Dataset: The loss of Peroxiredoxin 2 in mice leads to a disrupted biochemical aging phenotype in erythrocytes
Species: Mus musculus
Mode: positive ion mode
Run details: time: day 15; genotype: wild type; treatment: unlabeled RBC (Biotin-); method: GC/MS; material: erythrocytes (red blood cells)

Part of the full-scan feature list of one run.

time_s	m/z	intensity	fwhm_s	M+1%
558	106.1	7.6e4	1	-
558	66.9	7.5e4	1	-
558	117.3	7.2e4	1	-
558	70.2	7.0e4	1	-
558	217.3	6.4e4	1	-
558	89.5	8.9e4	2	-
559	84.1	6.3e4	2	-
560	281.2	9.9e4	3	-
561	275.8	2.4e5	1	-
561	291.0	1.1e5	2	-
561	76.1	9.1e4	2	-
561	274.5	8.9e4	2	-
561	146.4	8.7e4	5	-
561	189.2	2.2e5	1	15
561	55.1	1.4e5	2	-
561	128.0	1.3e5	2	-
561	115.0	1.2e5	2	-
561	161.2	1.2e5	1	-
561	71.4	1.0e5	2	-
561	117.1	8.7e4	1	-
561	56.5	7.5e4	2	-
561	204.3	7.0e4	1	-
561	233.2	6.8e4	1	-
561	163.0	6.8e4	2	-
561	179.3	6.8e4	1	-
561	141.1	6.2e4	1	-
561	188.3	6.1e4	2	-
561	104.3	6.0e4	1	-
561	66.0	6.0e4	1	-
561	165.1	2.3e5	1	-
561	206.6	1.8e5	2	-
561	203.2	1.5e5	1	-
561	105.1	1.4e5	1	-
561	145.2	1.4e5	2	-
561	131.1	1.4e5	1	-
561	129.1	1.3e5	1	-
561	91.0	1.2e5	1	-
561	219.2	1.1e5	2	-
561	191.1	1.1e5	2	-
561	119.2	1.0e5	1	-
561	205.3	9.2e4	2	-
561	132.8	9.1e4	2	-
561	130.0	7.2e4	2	-
561	193.0	7.0e4	2	-
561	162.2	6.7e4	1	-
561	79.0	6.1e4	1	-
561	149.1	6.8e4	2	-
561	93.2	6.7e4	2	-
563	74.5	1.1e5	1	-
564	281.2	9.7e4	2	-
564	190.5	6.9e4	1	-
564	148.3	8.2e4	2	-
565	102.2	8.8e4	2	-
565	128.1	1.5e5	1	18
565	230.1	8.4e4	2	-
565	362.3	7.4e4	1	-
565	100.1	7.0e4	2	-
565	74.1	1.5e5	2	-
565	155.6	9.8e4	2	-
565	146.3	8.2e4	2	-
565	155.3	6.6e4	2	-
567	76.5	7.6e4	3	-
567	72.2	1.2e5	3	-
567	202.4	6.4e4	2	-
567	191.1	6.1e4	2	-
567	244.2	6.0e4	1	-
568	261.2	1.0e5	1	-
568	217.2	1.7e5	1	-
568	128.2	1.5e5	1	-
568	55.1	9.4e4	1	-
568	129.3	8.9e4	1	-
568	132.7	6.8e4	2	-
569	206.4	6.3e4	1	-
569	96.1	9.0e4	1	-
570	206.5	1.3e5	3	-
570	299.0	9.0e4	2	-
571	146.1	7.9e4	1	-
571	205.2	7.1e4	1	-
571	146.5	1.4e5	2	-
572	191.2	7.6e4	5	-
573	281.1	1.1e5	3	-
573	77.0	1.4e5	5	-
573	155.9	8.7e4	2	-
573	202.2	1.5e5	2	-
573	126.4	1.4e5	2	-
573	229.7	6.5e4	2	-
573	188.2	2.6e5	1	18
573	131.1	2.1e5	1	-
573	226.1	1.8e5	2	-
573	138.9	1.6e5	2	-
573	344.4	1.5e5	1	-
573	146.0	1.1e5	1	-
573	127.3	1.0e5	1	-
573	71.4	1.0e5	1	-
573	59.1	9.7e4	1	-
573	225.5	8.5e4	2	-
573	260.4	7.7e4	2	-
573	300.7	7.0e4	1	-
573	154.5	6.3e4	2	-
573	172.1	6.0e4	1	-
